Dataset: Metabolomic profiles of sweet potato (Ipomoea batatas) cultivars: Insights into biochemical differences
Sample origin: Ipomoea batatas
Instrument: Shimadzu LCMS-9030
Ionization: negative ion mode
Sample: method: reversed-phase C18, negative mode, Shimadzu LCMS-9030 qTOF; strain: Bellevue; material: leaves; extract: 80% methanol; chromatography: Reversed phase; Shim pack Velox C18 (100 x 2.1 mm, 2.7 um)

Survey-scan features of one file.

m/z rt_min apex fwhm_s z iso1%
563.255 6.51 1.8e3 13 - -
513.431 6.51 1.3e3 3 - -
561.005 6.52 3.2e3 6 1 52
560.225 6.52 2.5e3 4 - -
723.510 6.52 1.9e3 2 - -
562.463 6.52 1.8e3 14 - -
561.976 6.52 1.7e3 6 - -
513.447 6.52 1.2e3 3 - -
562.581 6.52 1.2e3 2 - -
738.228 6.53 1.7e3 7 - -
689.234 6.53 2.8e3 6 - -
721.511 6.53 2.5e3 4 - -
559.882 6.53 1.5e3 2 - -
277.156 6.54 1.9e3 4 - -
564.329 6.54 1.5e3 2 - -
266.151 6.54 1.5e3 8 - -
724.514 6.54 1.7e3 3 - -
739.226 6.54 1.1e3 6 - -
988.580 6.54 1.1e3 7 - -
549.423 6.54 3.7e3 2 - -
559.665 6.54 2.7e3 2 - -
723.797 6.54 9.4e2 2 - -
773.179 6.55 3.7e3 6 1 70
737.226 6.55 3.1e3 6 - -
716.355 6.55 2.8e3 6 - -
778.304 6.55 9.6e2 5 - -
726.391 6.55 3.1e3 6 - -
560.085 6.55 2.6e3 14 - -
634.247 6.55 1.8e3 7 - -
551.400 6.55 1.5e3 1 - -
779.304 6.55 1.4e3 6 - -
542.252 6.55 1.3e3 6 - -
759.359 6.55 9.8e2 6 - -
796.316 6.56 3.5e3 5 - -
775.181 6.56 1.6e3 6 1 46
550.412 6.56 1.4e3 2 - -
559.587 6.56 1.3e3 2 - -
740.373 6.56 1.2e3 6 - -
560.126 6.56 9.4e2 2 - -
724.685 6.56 9.4e2 3 - -
559.644 6.56 1.6e3 3 - -
559.244 6.56 1.3e3 1 - -
723.664 6.56 1.0e3 4 - -
690.236 6.56 1.0e3 6 - -
773.373 6.57 1.9e3 6 - -
559.761 6.57 1.1e3 2 - -
277.153 6.57 1.3e3 2 - -
943.534 6.57 1.2e3 4 1 44
297.244 6.57 2.1e3 3 1 22
535.313 6.57 2.1e3 4 1 51
781.338 6.57 1.3e3 4 - -
627.213 6.58 1.2e3 3 - -
630.304 6.58 1.3e3 8 - -
365.254 6.58 1.0e3 6 - -
549.427 6.58 2.2e3 2 - -
562.881 6.58 1.0e3 6 - -
724.523 6.59 2.0e3 2 - -
560.892 6.59 3.9e3 6 - -
725.169 6.59 1.2e3 2 - -
811.560 6.59 9.7e2 6 - -
723.528 6.60 2.6e3 2 - -
723.510 6.60 1.5e3 3 - -
562.915 6.60 1.3e3 4 - -
562.113 6.60 1.1e3 3 - -
561.451 6.61 3.8e3 7 - -
560.693 6.61 1.4e3 6 - -
563.014 6.61 1.0e3 7 - -
559.694 6.61 3.7e3 6 3 104
560.247 6.61 3.3e3 5 - -
100.933 6.61 2.8e3 16 - -
627.301 6.61 2.0e3 7 - -
559.929 6.61 4.0e3 6 - -
559.725 6.61 2.3e3 5 3 127
561.897 6.61 2.0e3 6 - -
724.513 6.61 1.4e3 3 - -
562.983 6.61 1.1e3 7 2 79
591.259 6.61 9.7e2 8 - -
559.781 6.62 3.2e3 6 3 114
561.003 6.62 3.0e3 5 - -
559.529 6.62 2.9e3 6 - -
561.105 6.62 2.8e3 6 - -
559.876 6.62 2.8e3 4 - -
560.642 6.62 2.6e3 6 - -
561.171 6.62 1.7e3 2 1 36
561.225 6.62 1.3e3 4 - -
625.299 6.62 1.1e3 6 - -
557.297 6.62 9.8e2 3 - -
560.922 6.62 3.5e3 6 2 40
560.195 6.62 3.4e3 4 3 87
560.166 6.62 3.3e3 6 3 89
561.484 6.62 2.3e3 6 - -
561.009 6.62 2.0e3 3 - -
577.308 6.62 1.9e3 6 - -
562.557 6.62 1.5e3 1 - -
559.812 6.62 3.9e3 6 - -
253.093 6.62 1.4e3 6 - -
560.399 6.62 1.3e3 4 - -
561.258 6.63 1.5e3 6 - -
550.403 6.63 2.0e3 3 - -
561.199 6.63 1.3e3 4 1 41
631.244 6.64 4.0e3 7 1 46
553.289 6.64 2.8e3 14 - -
561.405 6.64 2.8e3 6 - -
560.557 6.64 2.5e3 6 - -
540.236 6.64 1.2e3 7 - -
643.267 6.64 1.1e3 4 - -
562.539 6.64 1.1e3 1 - -
117.928 6.64 9.4e2 15 - -
559.195 6.64 1.5e3 1 - -
596.232 6.64 1.2e3 6 - -
561.814 6.64 1.2e3 6 - -
550.421 6.64 1.6e3 2 - -
560.279 6.65 3.4e3 4 - -
561.428 6.65 1.7e3 2 - -
560.669 6.65 1.6e3 6 - -
503.297 6.65 2.2e3 7 1 28
277.149 6.66 1.8e3 1 - -
561.583 6.66 1.7e3 6 - -
559.744 6.66 1.6e3 4 - -
559.564 6.66 1.8e3 5 - -
561.141 6.66 1.7e3 14 - -
776.358 6.66 1.7e3 4 - -
550.409 6.66 1.5e3 3 - -
723.647 6.66 1.2e3 2 - -
781.340 6.66 1.0e3 4 - -
725.212 6.66 1.0e3 4 - -
740.373 6.66 9.8e2 4 - -
547.308 6.66 9.4e2 11 - -
773.375 6.67 1.9e3 4 - -
249.150 6.67 1.5e3 5 - -
725.145 6.67 9.7e2 2 - -
560.423 6.67 2.9e3 2 - -
277.156 6.67 1.7e3 2 - -
723.512 6.67 1.4e3 4 2 67
775.354 6.68 4.1e3 4 - -
560.025 6.68 2.2e3 2 - -
679.383 6.68 1.9e3 4 - -
723.568 6.68 2.0e3 5 - -
559.644 6.68 1.3e3 3 - -
697.367 6.68 9.7e2 6 - -
797.318 6.68 1.8e3 4 - -
724.766 6.68 9.4e2 3 - -
577.415 6.69 4.0e3 1 - -
811.333 6.69 2.1e3 4 - -
774.379 6.69 9.7e2 4 - -
564.323 6.69 1.8e3 5 - -
724.664 6.69 1.3e3 3 - -
535.314 6.69 2.3e3 4 1 34
577.848 6.69 1.5e3 1 - -
527.254 6.69 9.9e2 8 - -
559.833 6.70 1.5e3 2 - -
578.380 6.70 1.4e3 1 - -
539.255 6.70 1.1e3 10 - -
560.480 6.70 2.9e3 2 - -
578.553 6.70 1.5e3 1 - -
579.878 6.71 1.3e3 1 - -
560.264 6.71 1.1e3 1 - -
559.457 6.71 3.1e3 1 - -
635.229 6.71 2.1e3 17 1 30
648.262 6.71 1.6e3 8 - -
560.127 6.71 1.3e3 3 - -
577.938 6.71 1.0e3 1 - -
136.891 6.72 9.9e2 4 - -
597.290 6.72 1.5e3 7 - -
580.949 6.73 1.0e3 3 - -
559.427 6.73 1.0e3 6 - -
560.413 6.73 9.7e2 2 - -
559.443 6.73 1.7e3 3 - -
577.708 6.73 1.7e3 3 - -
580.853 6.73 1.1e3 1 - -
576.898 6.74 1.2e3 3 - -
477.283 6.74 2.4e3 5 1 19
579.868 6.74 2.1e3 1 - -
576.207 6.74 1.6e3 4 - -
531.309 6.74 1.5e3 6 - -
594.393 6.74 1.3e3 2 - -
689.354 6.74 1.3e3 6 - -
771.312 6.74 9.8e2 3 - -
630.231 6.74 1.6e3 5 - -
576.202 6.74 1.6e3 6 - -
593.425 6.75 3.6e3 3 1 30
578.647 6.75 2.7e3 12 - -
579.802 6.75 2.4e3 2 3 57
580.097 6.75 2.2e3 7 - -
701.388 6.75 1.7e3 5 - -
575.004 6.75 1.2e3 2 - -
593.807 6.75 1.0e3 1 - -
594.422 6.75 9.9e2 3 - -
629.229 6.75 3.8e3 5 - -
579.214 6.75 2.4e3 4 - -
579.576 6.75 1.8e3 7 - -
579.706 6.75 1.4e3 8 - -
574.754 6.75 1.4e3 1 - -
574.644 6.76 1.5e3 2 - -
593.157 6.76 1.1e3 2 - -
581.446 6.76 1.0e3 7 - -
579.653 6.76 9.5e2 3 - -
577.516 6.76 3.4e3 10 - -
580.031 6.76 2.2e3 9 - -
580.399 6.76 2.0e3 14 - -
